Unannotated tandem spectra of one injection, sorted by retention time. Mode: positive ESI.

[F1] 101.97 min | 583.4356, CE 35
* 473.4903   260
* 474.5236   137
* 491.5248   755
* 492.5335   359
* 499.4715   68
* 509.4603   282
* 510.5132   118
* 513.5312   66
* 527.5112   66
* 529.6301   86
* 537.4875   75
* 547.6155   106
* 565.5266   999
* 566.5372   547

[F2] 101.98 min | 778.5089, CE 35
* 268.2564   343
* 398.4164   237
* 465.3766   241
* 539.3694   315
* 558.5142   313
* 560.2712   220
* 569.3987   350
* 653.7443   356
* 677.5966   311
* 690.4966   432
* 759.7181   999
* 760.5649   703
* 761.2238   227
* 761.9924   259

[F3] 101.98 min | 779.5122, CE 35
* 496.9578   417
* 505.0504   532
* 540.9657   411
* 563.8029   378
* 605.3762   415
* 635.7056   686
* 721.7806   669
* 723.6417   731
* 734.1244   480
* 735.5357   418
* 743.7352   488
* 761.2634   999
* 762.0607   415
* 762.7386   591

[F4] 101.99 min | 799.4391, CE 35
* 393.3812   76
* 403.4778   63
* 487.4918   164
* 491.5005   63
* 507.2962   999
* 519.4976   201
* 521.3782   411
* 549.3479   462
* 713.7606   78
* 739.6082   77
* 743.5576   126
* 753.4150   119
* 755.8476   84
* 781.4543   690

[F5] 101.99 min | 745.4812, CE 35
* 405.3906   19
* 491.5914   35
* 527.3468   16
* 565.5637   22
* 581.5418   78
* 583.6252   999
* 595.6068   20
* 597.5012   14
* 607.5611   15
* 625.5919   20
* 655.6412   14
* 691.6956   27
* 709.5712   52
* 727.5966   138

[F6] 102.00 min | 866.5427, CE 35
* 545.2311   455
* 559.1966   329
* 628.3113   308
* 680.6838   296
* 681.5710   359
* 719.6281   335
* 722.5129   331
* 805.5937   840
* 807.6393   872
* 811.5397   443
* 821.4699   621
* 822.3088   314
* 847.8527   691
* 848.9858   999

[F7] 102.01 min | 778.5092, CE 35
* 311.2991   149
* 347.2862   164
* 530.6558   141
* 538.7217   168
* 597.3974   265
* 653.5508   160
* 668.9711   155
* 691.6343   142
* 708.8853   252
* 719.7311   207
* 721.8898   205
* 722.8578   152
* 735.3106   303
* 761.7100   999

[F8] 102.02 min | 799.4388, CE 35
* 311.2383   83
* 471.0903   119
* 497.1854   123
* 507.3421   999
* 519.5576   158
* 521.4280   312
* 549.3500   406
* 637.2640   136
* 645.1600   103
* 687.4404   143
* 743.6428   348
* 755.7423   84
* 780.4819   147
* 781.5037   900

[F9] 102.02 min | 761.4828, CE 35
* 220.8480   585
* 223.1488   375
* 452.2424   313
* 460.3641   292
* 508.6510   814
* 589.5500   369
* 599.2331   329
* 605.7108   323
* 686.8626   454
* 691.7453   676
* 713.5602   549
* 714.9563   502
* 725.9445   306
* 743.5466   999

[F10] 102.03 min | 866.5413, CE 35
* 404.6558   155
* 418.8337   135
* 526.6194   158
* 555.5228   136
* 571.4877   333
* 577.6424   223
* 611.4507   135
* 617.7006   149
* 627.7398   144
* 681.4405   248
* 818.2969   167
* 821.8241   160
* 847.6270   999
* 848.8772   187

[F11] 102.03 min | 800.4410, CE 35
* 503.4307   83
* 507.3316   999
* 508.2757   60
* 519.3294   173
* 520.9755   461
* 533.4006   66
* 549.3438   645
* 550.3550   184
* 687.6855   98
* 729.7091   56
* 741.4012   60
* 743.1786   168
* 781.5925   800
* 782.5431   214

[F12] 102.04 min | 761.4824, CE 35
* 254.0858   208
* 308.9599   168
* 507.1707   150
* 571.6612   238
* 592.3571   161
* 593.8441   222
* 597.6942   165
* 637.3629   240
* 661.5858   200
* 715.9787   214
* 716.6984   182
* 724.5175   212
* 743.1223   477
* 743.8657   999

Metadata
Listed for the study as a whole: Petroselinum crispum, blank sample
Acquired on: LTQ-FT (Thermo Fisher Scientific)
Run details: organism: Petroselinum crispum; tissue: shoot; treatment: cultivation shelf grown; cultivar: Paramount
Title: LC-MS analysis of parsley
